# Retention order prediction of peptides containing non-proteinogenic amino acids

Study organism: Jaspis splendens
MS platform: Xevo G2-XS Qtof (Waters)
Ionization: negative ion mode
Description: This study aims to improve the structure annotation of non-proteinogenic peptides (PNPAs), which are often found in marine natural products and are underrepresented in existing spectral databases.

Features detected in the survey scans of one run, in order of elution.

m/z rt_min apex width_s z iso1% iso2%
326.191 12.10 2.3e2 2 - - -
117.927 12.10 3.2e2 1 - - -
228.852 12.10 3.0e2 0 - - -
637.133 12.10 2.8e2 2 - - -
98.939 12.11 4.0e2 5 - - -
112.986 12.11 4.1e2 1 - - -
198.857 12.11 2.6e2 1 - - -
116.935 12.11 4.8e2 2 - - -
255.072 12.11 4.7e2 1 - - -
383.712 12.11 2.7e2 1 - - -
713.195 12.11 2.5e2 1 - - -
339.201 12.12 4.6e2 1 - - -
713.180 12.12 4.4e2 2 - - -
293.181 12.12 3.5e2 2 - - -
202.856 12.12 2.9e2 0 - - -
325.198 12.12 5.6e2 2 - - -
199.853 12.12 5.1e2 2 - - -
198.867 12.12 4.4e2 1 - - -
637.166 12.13 2.5e2 1 - - -
182.992 12.13 2.8e2 1 - - -
339.201 12.14 4.9e2 1 - - -
182.984 12.14 3.0e2 1 - - -
102.934 12.14 4.5e2 2 - - -
228.852 12.14 3.0e2 5 - - -
201.860 12.15 6.5e2 1 - - -
184.867 12.16 4.8e2 1 - - -
326.184 12.16 2.6e2 1 - - -
485.282 12.16 2.4e2 1 - - -
199.849 12.16 4.2e2 1 - - -
637.154 12.16 2.6e2 1 - - -
185.862 12.16 3.5e2 1 - - -
112.988 12.17 3.8e2 1 - - -
201.851 12.17 3.5e2 1 - - -
383.714 12.17 3.3e2 1 - - -
637.159 12.17 3.5e2 1 - - -
198.859 12.17 2.9e2 1 - - -
102.929 12.17 2.8e2 1 - - -
339.201 12.17 2.9e2 1 - - -
198.868 12.18 4.0e2 1 1 17 -
637.139 12.18 2.9e2 2 - - -
216.851 12.18 2.5e2 1 - - -
383.700 12.18 2.7e2 2 - - -
199.845 12.18 2.6e2 2 - - -
228.861 12.18 2.5e2 1 - - -
637.155 12.18 3.7e2 1 - - -
713.176 12.19 3.4e2 1 - - -
182.997 12.19 2.7e2 1 - - -
98.936 12.19 2.6e2 2 - - -
202.857 12.20 3.4e2 3 - - -
182.989 12.20 4.2e2 3 - - -
326.183 12.20 3.1e2 1 - - -
713.184 12.20 2.9e2 1 - - -
383.706 12.20 2.9e2 1 - - -
199.850 12.21 3.1e2 1 - - -
201.873 12.21 2.4e2 0 - - -
293.180 12.21 2.4e2 1 - - -
202.860 12.21 2.4e2 1 - - -
198.874 12.21 2.3e2 1 - - -
339.196 12.22 3.5e2 2 - - -
202.855 12.22 3.3e2 1 - - -
98.939 12.22 3.0e2 2 - - -
714.178 12.22 2.5e2 1 - - -
713.164 12.22 2.4e2 1 - - -
144.918 12.23 5.5e2 0 - - -
638.168 12.23 2.6e2 1 - - -
182.989 12.23 2.5e2 1 - - -
202.859 12.23 2.6e2 1 - - -
101.931 12.24 6.7e2 1 - - -
925.238 12.24 2.8e2 0 - - -
102.929 12.24 2.7e2 1 - - -
112.989 12.24 5.4e2 1 - - -
101.940 12.24 4.6e2 1 - - -
199.863 12.24 2.8e2 1 - - -
713.181 12.25 3.0e2 1 - - -
117.922 12.25 2.5e2 1 - - -
637.146 12.25 4.8e2 1 1 44 -
182.988 12.25 3.0e2 2 - - -
228.855 12.25 3.1e2 4 - - -
326.197 12.25 2.9e2 1 - - -
713.201 12.25 2.8e2 1 - - -
145.924 12.25 2.6e2 2 - - -
637.156 12.25 4.6e2 1 1 45 -
116.935 12.26 4.7e2 1 - - -
383.700 12.26 2.5e2 1 - - -
101.936 12.26 5.8e2 1 - - -
115.925 12.26 5.6e2 2 - - -
98.938 12.26 3.8e2 2 - - -
199.851 12.26 5.0e2 1 - - -
112.984 12.26 3.2e2 2 - - -
198.862 12.26 3.1e2 1 - - -
201.866 12.27 3.4e2 1 - - -
102.937 12.27 2.4e2 1 - - -
182.982 12.27 2.8e2 0 - - -
339.200 12.27 5.6e2 2 - - -
198.866 12.27 2.8e2 1 - - -
199.849 12.27 4.0e2 3 - - -
112.988 12.28 3.9e2 1 - - -
102.932 12.28 2.9e2 2 - - -
99.932 12.28 2.7e2 1 - - -
255.069 12.28 6.3e2 1 - - -
199.853 12.28 5.5e2 1 - - -
339.209 12.28 2.8e2 1 - - -
184.863 12.29 6.1e2 2 - - -
311.165 12.29 2.4e2 1 - - -
182.988 12.29 4.0e2 1 - - -
199.847 12.29 3.3e2 1 - - -
326.193 12.29 2.7e2 1 - - -
713.189 12.30 3.0e2 1 - - -
98.939 12.30 3.9e2 3 - - -
383.708 12.30 3.3e2 1 - - -
228.850 12.30 3.0e2 1 - - -
112.984 12.30 3.0e2 1 - - -
102.934 12.30 2.4e2 1 - - -
184.866 12.30 6.0e2 1 - - -
255.066 12.30 4.7e2 1 - - -
101.940 12.30 4.3e2 1 - - -
713.201 12.31 3.2e2 1 - - -
200.875 12.31 3.5e2 1 - - -
339.194 12.31 3.2e2 1 - - -
198.865 12.31 5.0e2 1 - - -
202.859 12.31 3.0e2 1 - - -
339.205 12.32 2.9e2 1 - - -
199.850 12.32 5.8e2 2 - - -
101.943 12.32 3.4e2 1 - - -
713.193 12.32 2.5e2 1 - - -
326.189 12.32 4.1e2 1 - - -
637.142 12.32 3.3e2 1 - - -
99.924 12.33 5.3e2 1 - - -
144.932 12.33 3.5e2 1 - - -
198.867 12.33 3.4e2 1 - - -
112.986 12.33 3.9e2 1 - - -
145.931 12.33 2.8e2 1 - - -
255.083 12.33 2.3e2 1 - - -
182.989 12.33 3.4e2 1 - - -
184.861 12.34 4.7e2 1 - - -
202.859 12.34 3.4e2 1 - - -
184.873 12.34 2.7e2 1 - - -
714.181 12.34 2.4e2 1 - - -
198.867 12.35 3.8e2 1 - - -
182.986 12.35 3.5e2 0 - - -
144.929 12.35 6.0e2 1 - - -
102.935 12.35 2.6e2 1 - - -
637.157 12.35 4.6e2 1 1 52 -
339.201 12.35 3.9e2 1 - - -
713.184 12.36 4.4e2 3 - - -
638.154 12.37 2.6e2 1 - - -
339.202 12.37 3.0e2 2 - - -
637.164 12.37 3.7e2 1 - - -
255.071 12.37 2.6e2 1 - - -
184.863 12.38 5.2e2 1 - - -
713.174 12.38 4.1e2 1 - - -
102.934 12.38 3.1e2 1 - - -
637.151 12.38 3.8e2 2 - - -
228.856 12.39 4.2e2 1 - - -
255.063 12.39 2.4e2 1 - - -
202.851 12.39 2.4e2 1 - - -
184.858 12.39 3.4e2 1 - - -
339.197 12.40 4.5e2 2 - - -
102.937 12.40 3.4e2 1 - - -
182.992 12.40 2.5e2 1 - - -
101.930 12.40 4.5e2 1 - - -
199.855 12.40 3.5e2 1 - - -
228.848 12.40 2.9e2 2 - - -
116.919 12.41 2.7e2 1 - - -
98.939 12.41 4.3e2 1 - - -
714.183 12.41 2.3e2 2 - - -
201.855 12.42 6.6e2 1 - - -
293.180 12.42 3.3e2 1 - - -
339.204 12.42 4.5e2 1 - - -
112.986 12.42 3.5e2 5 - - -
182.986 12.42 2.8e2 2 - - -
117.925 12.42 3.1e2 0 - - -
198.864 12.42 3.4e2 3 - - -
102.932 12.43 2.8e2 4 - - -
383.720 12.43 2.4e2 1 - - -
201.858 12.43 6.7e2 2 - - -
184.866 12.43 5.8e2 2 - - -
112.984 12.43 4.4e2 0 - - -
199.848 12.43 3.3e2 1 - - -
637.160 12.43 3.0e2 1 - - -
637.151 12.44 4.6e2 2 - - -
98.941 12.44 2.8e2 2 - - -
145.928 12.44 2.7e2 1 - - -
339.199 12.44 5.8e2 1 - - -
101.930 12.44 5.3e2 1 - - -
184.862 12.44 5.9e2 2 - - -
99.933 12.45 2.9e2 1 - - -
144.932 12.45 4.0e2 1 - - -
102.931 12.46 3.5e2 1 - - -
99.922 12.46 5.0e2 2 - - -
228.855 12.48 2.8e2 3 - - -
184.867 12.49 4.3e2 2 - - -
101.940 12.49 3.9e2 2 - - -
339.205 12.49 3.3e2 1 - - -
115.931 12.49 2.5e2 2 - - -
202.859 12.49 3.2e2 4 - - -
637.141 12.49 3.1e2 1 - - -
199.854 12.49 2.6e2 2 - - -
199.850 12.50 4.0e2 2 - - -
201.872 12.50 2.9e2 1 - - -
